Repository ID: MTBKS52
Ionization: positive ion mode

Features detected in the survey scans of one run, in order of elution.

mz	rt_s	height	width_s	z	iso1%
569.575	1010	2.5e1	5	-	-
670.632	1010	2.4e1	4	-	-
639.664	1010	2.1e1	6	-	-
484.478	1010	1.7e1	4	-	-
380.339	1010	1.4e1	5	-	-
582.588	1011	5.1e1	6	-	-
605.573	1011	5.0e1	12	-	-
609.606	1011	4.1e1	6	-	-
614.558	1011	3.8e1	6	-	-
538.166	1011	2.5e1	6	-	-
539.540	1011	2.3e1	2	-	-
136.025	1011	2.2e1	10	-	-
611.535	1011	1.8e1	4	-	-
498.505	1011	1.7e1	4	-	-
567.561	1011	3.9e1	6	-	-
718.729	1011	2.7e1	6	-	-
561.511	1011	2.5e1	5	-	-
728.686	1011	1.9e1	4	-	-
685.640	1011	1.9e1	2	-	-
541.135	1011	1.7e1	5	-	-
636.645	1012	4.9e1	6	-	-
570.604	1012	2.5e1	4	-	-
525.519	1012	2.3e1	10	-	-
521.481	1012	2.0e1	9	-	-
585.515	1012	1.9e1	5	-	-
571.487	1012	1.7e1	4	-	-
568.583	1012	4.9e1	9	-	-
690.688	1012	3.7e1	7	-	-
589.537	1012	3.3e1	5	-	-
658.617	1012	3.2e1	6	-	-
593.452	1012	1.6e1	4	-	-
789.627	1012	1.2e1	5	-	-
660.637	1013	4.6e1	8	-	-
616.578	1013	4.5e1	10	-	-
664.665	1013	4.3e1	5	-	-
565.555	1013	3.5e1	7	-	-
600.537	1013	3.4e1	5	-	-
645.611	1013	3.3e1	17	-	-
563.527	1013	3.1e1	5	-	-
546.496	1013	2.9e1	10	-	-
763.526	1013	2.0e1	3	-	-
556.577	1013	1.6e1	4	-	-
650.656	1013	4.6e1	6	-	-
595.599	1013	4.4e1	3	-	-
718.694	1013	3.6e1	8	-	-
567.554	1013	3.3e1	6	-	-
535.494	1013	2.9e1	5	-	-
689.655	1013	2.4e1	3	-	-
669.604	1013	2.2e1	11	-	-
723.665	1013	1.7e1	7	-	-
754.707	1013	1.4e1	5	-	-
704.524	1013	1.3e1	7	-	-
575.399	1013	1.0e1	6	-	-
581.583	1014	4.2e1	4	-	-
536.520	1014	3.8e1	3	-	-
654.609	1014	3.7e1	7	-	-
628.578	1014	3.5e1	8	-	-
526.543	1014	3.2e1	3	-	-
721.591	1014	2.2e1	5	-	-
533.369	1014	2.0e1	8	-	-
764.549	1014	1.7e1	5	-	-
602.566	1014	4.8e1	13	-	-
560.511	1014	3.2e1	16	-	-
492.452	1014	1.6e1	7	-	-
507.466	1014	1.5e1	7	-	-
279.160	1014	1.3e1	3	-	-
585.620	1014	8.4e0	6	-	-
619.595	1015	4.4e1	6	-	-
601.542	1015	2.9e1	3	-	-
598.534	1015	2.6e1	3	-	-
569.597	1015	2.6e1	6	-	-
341.271	1015	2.1e1	3	-	-
111.018	1015	2.0e1	8	-	-
485.381	1015	1.7e1	9	-	-
555.478	1015	1.1e1	4	-	-
553.559	1015	2.9e1	6	-	-
597.505	1015	2.3e1	11	-	-
105.958	1015	1.0e1	4	-	-
396.338	1015	9.1e0	3	-	-
664.676	1016	4.0e1	5	-	-
692.690	1016	3.6e1	4	-	-
696.648	1016	3.4e1	5	-	-
682.631	1016	3.1e1	5	-	-
599.530	1016	2.9e1	6	-	-
733.575	1016	1.5e1	4	-	-
616.459	1016	1.0e1	5	-	-
633.605	1016	4.0e1	7	-	-
539.538	1016	3.4e1	8	-	-
401.296	1016	3.3e1	6	-	-
589.551	1016	3.2e1	4	-	-
586.530	1016	3.2e1	12	-	-
357.261	1016	2.9e1	3	-	-
520.480	1016	2.5e1	5	-	-
327.256	1016	1.8e1	6	-	-
533.487	1016	1.7e1	4	-	-
473.348	1016	1.7e1	4	-	-
124.090	1016	1.3e1	8	-	-
927.240	1016	1.1e1	5	-	-
520.489	1017	2.8e1	4	-	-
535.503	1017	2.8e1	4	-	-
